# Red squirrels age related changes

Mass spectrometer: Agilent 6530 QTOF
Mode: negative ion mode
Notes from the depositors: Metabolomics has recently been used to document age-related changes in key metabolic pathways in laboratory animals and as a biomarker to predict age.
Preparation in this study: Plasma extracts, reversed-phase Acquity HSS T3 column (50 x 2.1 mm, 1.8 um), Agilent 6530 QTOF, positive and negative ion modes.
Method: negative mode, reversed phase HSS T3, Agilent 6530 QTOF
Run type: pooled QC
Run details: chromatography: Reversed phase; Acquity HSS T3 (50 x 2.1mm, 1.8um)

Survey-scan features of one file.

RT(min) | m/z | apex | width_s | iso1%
22.89 | 897.645 | 1.6e3 | 3 | -
22.89 | 654.380 | 1.6e3 | 4 | -
22.89 | 481.325 | 1.6e3 | 7 | -
22.89 | 738.437 | 1.6e3 | 4 | -
22.89 | 381.431 | 1.4e3 | 4 | -
22.89 | 423.148 | 1.4e3 | 3 | -
22.89 | 451.162 | 1.4e3 | 3 | -
22.89 | 736.427 | 1.3e3 | 4 | -
22.89 | 386.188 | 1.3e3 | 4 | -
22.89 | 762.437 | 1.3e3 | 6 | -
22.89 | 941.631 | 1.3e3 | 3 | -
22.89 | 666.420 | 1.3e3 | 4 | -
22.90 | 387.208 | 7.1e3 | 4 | 29
22.90 | 405.171 | 6.9e3 | 5 | 35
22.90 | 684.440 | 4.2e3 | 4 | 66
22.90 | 448.149 | 4.0e3 | 3 | -
22.90 | 459.194 | 3.4e3 | 5 | 32
22.90 | 478.202 | 2.8e3 | 5 | 34
22.90 | 449.160 | 2.5e3 | 3 | -
22.90 | 464.175 | 1.8e3 | 2 | -
22.90 | 737.422 | 1.7e3 | 5 | -
22.90 | 665.419 | 1.6e3 | 4 | -
22.90 | 743.446 | 1.6e3 | 3 | -
22.90 | 492.166 | 1.5e3 | 4 | -
22.90 | 581.366 | 1.4e3 | 6 | -
22.90 | 817.622 | 1.3e3 | 2 | -
22.91 | 293.248 | 8.2e3 | 2 | -
22.91 | 384.162 | 4.6e3 | 5 | -
22.91 | 614.401 | 2.0e3 | 5 | -
22.91 | 445.198 | 1.8e3 | 5 | -
22.91 | 604.372 | 1.3e3 | 5 | -
22.92 | 403.163 | 6.8e3 | 2 | 25
22.92 | 395.134 | 3.0e3 | 3 | -
22.92 | 453.179 | 2.7e3 | 5 | -
22.92 | 478.329 | 2.0e3 | 5 | -
22.92 | 102.942 | 1.6e3 | 5 | -
22.92 | 407.315 | 1.5e3 | 5 | -
22.92 | 385.100 | 1.4e3 | 4 | -
22.93 | 492.351 | 1.7e3 | 2 | -
22.94 | 621.423 | 2.4e3 | 2 | -
22.95 | 711.452 | 3.7e3 | 5 | -
22.95 | 435.183 | 3.2e3 | 5 | -
22.95 | 411.117 | 1.9e3 | 5 | -
22.95 | 503.177 | 1.5e3 | 4 | -
22.95 | 677.466 | 1.5e3 | 4 | -
22.95 | 466.185 | 1.3e3 | 7 | -
22.96 | 337.152 | 8.9e3 | 4 | 20
22.96 | 407.193 | 7.2e3 | 4 | -
22.96 | 721.461 | 7.2e3 | 4 | 48
22.96 | 951.693 | 6.1e3 | 4 | 59
22.96 | 355.266 | 5.4e3 | 2 | -
22.96 | 643.446 | 4.7e3 | 4 | -
22.96 | 644.439 | 4.2e3 | 4 | -
22.96 | 367.243 | 4.1e3 | 6 | 25
22.96 | 605.378 | 4.1e3 | 5 | 39
22.96 | 128.949 | 3.9e3 | 11 | -
22.96 | 485.210 | 3.6e3 | 7 | -
22.96 | 447.343 | 3.5e3 | 10 | 32
22.96 | 843.638 | 2.8e3 | 3 | 69
22.96 | 98.939 | 2.8e3 | 11 | -
22.96 | 657.400 | 2.6e3 | 5 | 50
22.96 | 115.920 | 2.6e3 | 11 | -
22.96 | 409.188 | 2.5e3 | 4 | -
22.96 | 684.420 | 2.5e3 | 4 | -
22.96 | 804.610 | 2.3e3 | 3 | 57
22.96 | 609.467 | 2.2e3 | 3 | -
22.96 | 688.455 | 2.0e3 | 6 | 56
22.96 | 686.418 | 2.0e3 | 3 | -
22.96 | 525.377 | 1.8e3 | 4 | -
22.96 | 749.454 | 1.8e3 | 5 | -
22.96 | 475.185 | 1.8e3 | 7 | -
22.96 | 950.670 | 1.7e3 | 4 | -
22.96 | 435.347 | 1.6e3 | 6 | -
22.96 | 733.422 | 1.5e3 | 4 | -
22.96 | 789.451 | 1.3e3 | 4 | -
22.96 | 393.284 | 9.3e3 | 3 | 24
22.96 | 926.703 | 8.3e3 | 4 | 69
22.96 | 444.172 | 8.2e3 | 4 | -
22.96 | 662.425 | 8.1e3 | 4 | -
22.96 | 704.431 | 7.9e3 | 5 | 53
22.96 | 957.710 | 7.4e3 | 3 | 65
22.96 | 191.860 | 6.8e3 | 3 | -
22.96 | 193.857 | 6.2e3 | 3 | -
22.96 | 883.707 | 6.1e3 | 3 | 64
22.96 | 458.154 | 6.0e3 | 4 | -
22.96 | 468.181 | 5.9e3 | 6 | -
22.96 | 663.427 | 5.8e3 | 4 | -
22.96 | 398.158 | 5.8e3 | 3 | 27
22.96 | 426.173 | 5.3e3 | 4 | -
22.96 | 613.522 | 5.0e3 | 3 | 43
22.96 | 471.349 | 4.7e3 | 4 | 36
22.96 | 473.363 | 4.7e3 | 2 | 27
22.96 | 446.086 | 4.2e3 | 2 | -
22.96 | 379.176 | 4.0e3 | 4 | -
22.96 | 740.522 | 4.0e3 | 3 | -
22.96 | 313.170 | 4.0e3 | 3 | -
22.96 | 715.442 | 4.0e3 | 5 | 43
22.96 | 305.180 | 3.6e3 | 3 | -
22.96 | 969.663 | 3.5e3 | 4 | 52
22.96 | 215.033 | 3.5e3 | 3 | -
22.96 | 446.173 | 3.5e3 | 3 | 29
22.96 | 591.461 | 3.1e3 | 4 | 40
22.96 | 447.349 | 3.1e3 | 4 | -
22.96 | 461.312 | 3.1e3 | 3 | -
22.96 | 645.441 | 3.0e3 | 4 | -
22.96 | 994.715 | 3.0e3 | 4 | 64
22.96 | 589.446 | 2.7e3 | 3 | -
22.96 | 593.475 | 2.7e3 | 3 | -
22.96 | 321.218 | 2.5e3 | 4 | -
22.96 | 727.608 | 2.4e3 | 4 | 57
22.96 | 195.854 | 2.4e3 | 2 | -
22.96 | 481.332 | 2.3e3 | 5 | -
22.96 | 179.056 | 2.3e3 | 5 | -
22.96 | 407.121 | 2.2e3 | 4 | -
22.96 | 694.430 | 2.1e3 | 5 | -
22.96 | 940.682 | 2.1e3 | 4 | 78
22.96 | 411.344 | 2.0e3 | 4 | -
22.96 | 449.165 | 2.0e3 | 6 | -
22.96 | 685.421 | 2.0e3 | 4 | -
22.96 | 676.463 | 1.9e3 | 5 | -
22.96 | 810.426 | 1.9e3 | 4 | 51
22.96 | 380.175 | 1.8e3 | 4 | -
22.96 | 758.457 | 1.8e3 | 5 | 66
22.96 | 998.686 | 1.7e3 | 3 | -
22.96 | 110.977 | 1.7e3 | 4 | -
22.96 | 326.189 | 1.7e3 | 3 | -
22.96 | 841.622 | 1.7e3 | 3 | -
22.96 | 858.527 | 1.6e3 | 16 | -
22.96 | 824.407 | 1.5e3 | 4 | 60
22.96 | 930.695 | 1.5e3 | 3 | 83
22.96 | 436.181 | 1.4e3 | 3 | -
22.96 | 114.934 | 1.3e3 | 3 | -
22.97 | 134.894 | 9.6e3 | 9 | 14
22.97 | 665.429 | 8.0e3 | 5 | 42
22.97 | 669.579 | 6.9e3 | 3 | 43
22.97 | 905.829 | 6.8e3 | 3 | 64
22.97 | 153.868 | 4.1e3 | 3 | -
22.97 | 752.405 | 3.2e3 | 4 | 54
22.97 | 416.143 | 3.2e3 | 4 | -
22.97 | 680.431 | 3.1e3 | 3 | 60
22.97 | 834.644 | 2.7e3 | 3 | -
22.97 | 155.866 | 2.7e3 | 3 | -
22.97 | 502.177 | 2.1e3 | 4 | -
22.97 | 750.448 | 1.9e3 | 4 | -
22.97 | 506.132 | 1.7e3 | 2 | -
22.97 | 418.145 | 1.4e3 | 4 | -
22.97 | 412.205 | 1.4e3 | 3 | -
22.97 | 508.129 | 1.4e3 | 3 | -
22.97 | 464.184 | 1.3e3 | 10 | -
22.98 | 755.523 | 7.3e3 | 3 | 47
22.98 | 900.639 | 5.0e3 | 3 | -
22.98 | 508.340 | 4.8e3 | 4 | -
22.98 | 664.399 | 4.7e3 | 3 | -
22.98 | 748.449 | 3.4e3 | 5 | -
22.98 | 509.350 | 1.8e3 | 4 | -
22.98 | 408.195 | 1.5e3 | 4 | -
22.98 | 682.416 | 1.5e3 | 3 | -
22.99 | 598.386 | 3.4e3 | 3 | -
22.99 | 656.405 | 2.1e3 | 5 | -
22.99 | 693.459 | 1.7e3 | 3 | -
23.00 | 586.366 | 6.6e3 | 4 | 34
23.00 | 696.440 | 2.3e3 | 5 | -
23.00 | 396.199 | 2.2e3 | 6 | -
23.00 | 741.492 | 1.6e3 | 4 | -
23.01 | 678.453 | 4.8e3 | 4 | -
23.01 | 431.185 | 3.3e3 | 4 | -
23.01 | 634.426 | 2.2e3 | 3 | -
23.01 | 369.236 | 2.2e3 | 3 | -
23.01 | 479.193 | 2.1e3 | 6 | -
23.01 | 410.178 | 6.9e3 | 7 | -
23.01 | 599.192 | 1.9e3 | 3 | 57
23.01 | 432.185 | 1.9e3 | 3 | -
23.01 | 440.219 | 1.4e3 | 4 | -
23.02 | 480.341 | 1.6e3 | 3 | -
23.03 | 429.181 | 6.6e3 | 4 | -
23.03 | 393.290 | 4.3e3 | 6 | 25
23.03 | 481.339 | 1.7e3 | 4 | -
23.03 | 486.212 | 1.3e3 | 6 | -
23.04 | 353.271 | 3.8e3 | 4 | 18
23.05 | 442.203 | 8.2e3 | 3 | -
23.05 | 337.235 | 7.8e3 | 3 | 21
23.05 | 615.539 | 5.5e3 | 3 | 44
23.05 | 622.412 | 4.6e3 | 4 | 36
23.05 | 666.451 | 3.9e3 | 2 | -
23.05 | 409.144 | 3.3e3 | 4 | -
23.05 | 398.177 | 3.2e3 | 4 | -
23.05 | 315.254 | 3.2e3 | 4 | -
23.05 | 405.222 | 2.8e3 | 2 | -
23.05 | 388.148 | 2.2e3 | 4 | -
23.05 | 432.177 | 1.9e3 | 4 | -
23.05 | 641.440 | 1.7e3 | 3 | -
23.05 | 370.179 | 1.7e3 | 3 | -
23.05 | 473.206 | 1.6e3 | 3 | -
23.05 | 643.418 | 1.4e3 | 3 | -
23.05 | 407.312 | 1.3e3 | 5 | -
23.06 | 369.173 | 4.0e3 | 4 | -
23.06 | 679.452 | 2.6e3 | 6 | 60
23.06 | 834.548 | 1.8e3 | 4 | 65
23.06 | 397.124 | 1.4e3 | 3 | -
23.06 | 601.445 | 1.4e3 | 3 | -
23.06 | 443.233 | 5.1e3 | 3 | -
23.06 | 704.468 | 4.1e3 | 3 | 61
23.06 | 716.468 | 1.8e3 | 5 | -
23.06 | 698.459 | 1.7e3 | 3 | 63
23.06 | 428.183 | 1.3e3 | 5 | -
23.07 | 455.198 | 7.7e3 | 3 | 46
23.07 | 653.554 | 5.5e3 | 3 | 54
23.07 | 445.175 | 5.1e3 | 3 | -
23.07 | 343.241 | 4.4e3 | 4 | -
23.07 | 365.223 | 3.4e3 | 3 | -
23.07 | 742.488 | 3.4e3 | 3 | 66
23.07 | 494.198 | 2.6e3 | 3 | -
23.07 | 426.165 | 2.6e3 | 3 | -
23.07 | 717.467 | 2.4e3 | 3 | -
23.07 | 437.198 | 2.4e3 | 2 | -
23.07 | 470.192 | 2.0e3 | 4 | -
23.07 | 511.226 | 2.0e3 | 3 | -
23.07 | 637.513 | 1.6e3 | 2 | -
23.07 | 367.225 | 1.5e3 | 3 | -
23.07 | 505.209 | 1.3e3 | 7 | -
23.08 | 480.219 | 8.7e3 | 4 | 46
23.08 | 447.165 | 3.7e3 | 4 | -
23.08 | 436.192 | 3.4e3 | 4 | -
23.08 | 435.153 | 1.8e3 | 2 | -
23.08 | 730.480 | 1.4e3 | 3 | 67
23.08 | 458.197 | 1.3e3 | 3 | -
23.09 | 489.213 | 2.5e3 | 18 | -
23.11 | 832.535 | 3.5e3 | 5 | 51
23.11 | 397.332 | 1.8e3 | 3 | -
23.11 | 492.351 | 3.6e3 | 3 | 35
23.11 | 138.894 | 1.8e3 | 9 | -
23.11 | 605.377 | 1.4e3 | 4 | -
23.12 | 217.952 | 7.0e3 | 11 | 19
23.12 | 424.202 | 1.7e3 | 3 | -
23.12 | 648.423 | 1.5e3 | 4 | 42
23.12 | 341.268 | 1.4e3 | 6 | -
23.12 | 148.931 | 1.3e3 | 4 | -
23.12 | 435.164 | 1.3e3 | 3 | -
23.13 | 468.217 | 3.9e3 | 5 | 35
23.13 | 443.199 | 3.0e3 | 2 | -
23.13 | 363.251 | 2.6e3 | 5 | 34
23.14 | 610.409 | 5.8e3 | 3 | 40
23.14 | 858.546 | 4.0e3 | 3 | 35
23.14 | 433.234 | 3.4e3 | 5 | 32
23.14 | 192.929 | 2.7e3 | 11 | -
23.14 | 522.358 | 1.4e3 | 2 | -
23.14 | 600.375 | 1.3e3 | 4 | -
23.15 | 102.946 | 2.1e3 | 5 | -
23.16 | 459.327 | 1.7e3 | 4 | 41
23.16 | 163.898 | 5.7e3 | 5 | -
23.16 | 165.895 | 1.9e3 | 6 | -
23.16 | 377.281 | 1.6e3 | 5 | -
23.18 | 494.363 | 2.3e3 | 4 | -
23.18 | 316.945 | 1.5e3 | 10 | -
23.19 | 173.929 | 5.2e3 | 4 | -
23.19 | 119.908 | 4.7e3 | 5 | -
23.19 | 129.936 | 4.3e3 | 6 | -
23.19 | 582.414 | 1.4e3 | 3 | -
23.19 | 875.553 | 1.3e3 | 4 | 64
23.20 | 119.036 | 8.3e3 | 5 | 10
23.20 | 255.232 | 7.2e3 | 3 | -
23.20 | 491.359 | 6.5e3 | 4 | 34
23.20 | 587.432 | 5.5e3 | 2 | 40
23.20 | 279.232 | 5.0e3 | 3 | -
23.20 | 501.393 | 4.7e3 | 2 | -
23.20 | 573.451 | 4.4e3 | 3 | 49
23.20 | 571.436 | 4.1e3 | 3 | -
23.20 | 593.476 | 4.0e3 | 3 | 39
23.20 | 591.464 | 3.5e3 | 3 | 43
23.20 | 577.479 | 2.6e3 | 2 | 38
23.20 | 575.465 | 2.5e3 | 3 | 47
23.20 | 624.426 | 2.3e3 | 4 | 49
23.20 | 473.359 | 2.0e3 | 3 | -
23.20 | 215.032 | 1.9e3 | 7 | -
23.20 | 121.904 | 1.6e3 | 6 | -
23.20 | 277.215 | 1.5e3 | 2 | -
23.20 | 168.030 | 1.4e3 | 4 | -
23.20 | 142.929 | 1.4e3 | 8 | -
23.20 | 401.266 | 1.4e3 | 3 | -
23.20 | 572.431 | 1.4e3 | 3 | -
23.20 | 405.293 | 1.3e3 | 3 | -
23.21 | 629.553 | 4.6e3 | 2 | 38
23.21 | 729.624 | 4.0e3 | 2 | 73
23.21 | 132.935 | 3.5e3 | 5 | -
23.21 | 481.331 | 2.6e3 | 7 | -
23.21 | 449.317 | 2.5e3 | 4 | -
23.21 | 179.056 | 2.4e3 | 5 | -
23.21 | 313.168 | 1.7e3 | 8 | -
23.21 | 637.397 | 1.7e3 | 3 | -
23.21 | 740.519 | 1.5e3 | 8 | -
23.21 | 134.047 | 1.4e3 | 3 | -
23.21 | 338.155 | 1.3e3 | 4 | -
23.21 | 470.198 | 8.9e3 | 6 | 35
23.21 | 487.228 | 4.8e3 | 6 | -
23.21 | 411.138 | 4.8e3 | 5 | -
23.21 | 661.434 | 4.5e3 | 6 | 48
23.21 | 680.494 | 3.3e3 | 3 | -
23.21 | 946.727 | 2.2e3 | 3 | 75
23.21 | 587.202 | 2.2e3 | 6 | -
23.21 | 454.220 | 2.0e3 | 3 | -
23.21 | 839.472 | 1.9e3 | 4 | -
23.21 | 424.219 | 1.8e3 | 4 | -
23.21 | 555.213 | 1.7e3 | 8 | -
23.21 | 825.467 | 1.6e3 | 5 | -
23.21 | 463.324 | 1.6e3 | 4 | -
23.21 | 826.475 | 1.4e3 | 5 | -
23.21 | 706.474 | 1.3e3 | 5 | 72
23.21 | 549.197 | 1.3e3 | 2 | -
23.21 | 695.715 | 1.3e3 | 5 | -
23.22 | 567.535 | 7.2e3 | 3 | 43
23.22 | 659.435 | 4.0e3 | 5 | -
23.22 | 409.138 | 2.7e3 | 4 | -
23.22 | 398.214 | 2.5e3 | 5 | -
23.22 | 913.586 | 2.1e3 | 4 | 75
23.22 | 787.463 | 1.4e3 | 5 | -
23.23 | 446.190 | 9.6e3 | 4 | 34
23.23 | 907.727 | 7.4e3 | 3 | 69
23.23 | 460.170 | 6.8e3 | 3 | 34
23.23 | 409.209 | 5.4e3 | 4 | -
23.23 | 963.757 | 4.2e3 | 3 | 65
23.23 | 719.472 | 3.8e3 | 4 | 42
23.23 | 889.753 | 2.8e3 | 3 | 61
23.23 | 727.473 | 2.0e3 | 3 | -
23.23 | 975.711 | 1.8e3 | 3 | 64
23.23 | 399.197 | 1.8e3 | 4 | -
23.23 | 793.483 | 1.7e3 | 4 | 44
23.23 | 450.183 | 1.5e3 | 4 | -
23.23 | 479.188 | 1.5e3 | 11 | 48
23.23 | 689.449 | 1.5e3 | 4 | -
23.24 | 895.770 | 6.0e3 | 3 | 57
23.24 | 428.189 | 5.7e3 | 4 | 40
23.24 | 669.461 | 5.6e3 | 6 | -
23.24 | 666.455 | 5.5e3 | 3 | 66
23.24 | 725.491 | 5.5e3 | 4 | 46
23.24 | 440.156 | 4.4e3 | 2 | 33
23.24 | 684.460 | 3.6e3 | 4 | 63
23.24 | 957.737 | 3.5e3 | 3 | 69
23.24 | 132.939 | 3.5e3 | 11 | -
23.24 | 648.470 | 3.4e3 | 3 | 44
23.24 | 437.197 | 3.0e3 | 4 | 36
23.24 | 400.178 | 2.9e3 | 4 | 40
23.24 | 597.358 | 2.9e3 | 2 | -
23.24 | 647.476 | 2.8e3 | 4 | -
23.24 | 381.196 | 2.8e3 | 3 | -
23.24 | 418.158 | 2.5e3 | 3 | -
23.24 | 715.467 | 2.2e3 | 4 | 55
23.24 | 477.198 | 2.2e3 | 5 | 31
23.24 | 446.102 | 2.0e3 | 2 | -
23.24 | 382.190 | 1.8e3 | 3 | -
23.24 | 198.931 | 1.4e3 | 6 | -
23.24 | 420.158 | 1.3e3 | 2 | -
23.25 | 413.135 | 2.3e3 | 7 | -
23.25 | 737.449 | 1.5e3 | 3 | 64
23.25 | 451.179 | 1.4e3 | 9 | -
23.26 | 413.215 | 5.4e3 | 2 | -
23.26 | 671.459 | 2.5e3 | 5 | -
23.26 | 542.166 | 1.4e3 | 6 | -
23.26 | 481.208 | 2.9e3 | 5 | -
23.26 | 499.181 | 1.5e3 | 2 | 43
23.27 | 423.164 | 4.9e3 | 2 | -
23.27 | 601.205 | 2.1e3 | 6 | 56
23.27 | 434.209 | 1.3e3 | 4 | -
23.28 | 603.391 | 2.6e3 | 3 | -
23.28 | 818.552 | 2.5e3 | 4 | 41
23.28 | 593.361 | 2.3e3 | 4 | 51
23.28 | 425.162 | 1.5e3 | 3 | -
23.29 | 635.410 | 2.6e3 | 3 | 57
23.29 | 637.390 | 2.1e3 | 5 | 53
23.30 | 536.372 | 5.9e3 | 3 | 35
23.31 | 720.500 | 3.2e3 | 4 | -
23.31 | 760.400 | 2.1e3 | 3 | -
23.31 | 410.209 | 1.8e3 | 7 | -
23.31 | 435.223 | 1.4e3 | 3 | -
23.31 | 614.396 | 6.4e3 | 4 | 33
23.31 | 746.516 | 6.2e3 | 3 | 64
23.31 | 447.183 | 5.7e3 | 4 | -
23.31 | 359.296 | 5.4e3 | 3 | 29
23.31 | 459.212 | 4.7e3 | 4 | -
23.31 | 692.419 | 4.5e3 | 4 | 47
23.31 | 345.256 | 4.3e3 | 4 | 22
23.31 | 438.208 | 4.2e3 | 4 | -
23.31 | 496.214 | 4.1e3 | 3 | 43
23.31 | 449.181 | 3.8e3 | 4 | -
23.31 | 721.495 | 3.5e3 | 5 | 55
23.31 | 428.182 | 3.5e3 | 4 | -
23.31 | 355.286 | 3.3e3 | 3 | 29
23.31 | 445.253 | 3.2e3 | 3 | -
23.31 | 367.238 | 2.8e3 | 3 | -
23.31 | 627.222 | 2.4e3 | 3 | 63
23.31 | 513.243 | 1.8e3 | 3 | -
23.31 | 437.155 | 1.8e3 | 2 | -
23.31 | 613.217 | 1.7e3 | 3 | 61
23.31 | 507.229 | 1.6e3 | 3 | 34
23.31 | 430.182 | 1.5e3 | 4 | -
23.31 | 888.703 | 1.4e3 | 3 | -
23.31 | 347.261 | 1.4e3 | 2 | -
23.31 | 486.189 | 1.4e3 | 3 | -
23.32 | 472.206 | 2.9e3 | 4 | 36
23.32 | 429.186 | 1.7e3 | 5 | -
23.34 | 173.959 | 2.5e3 | 6 | -
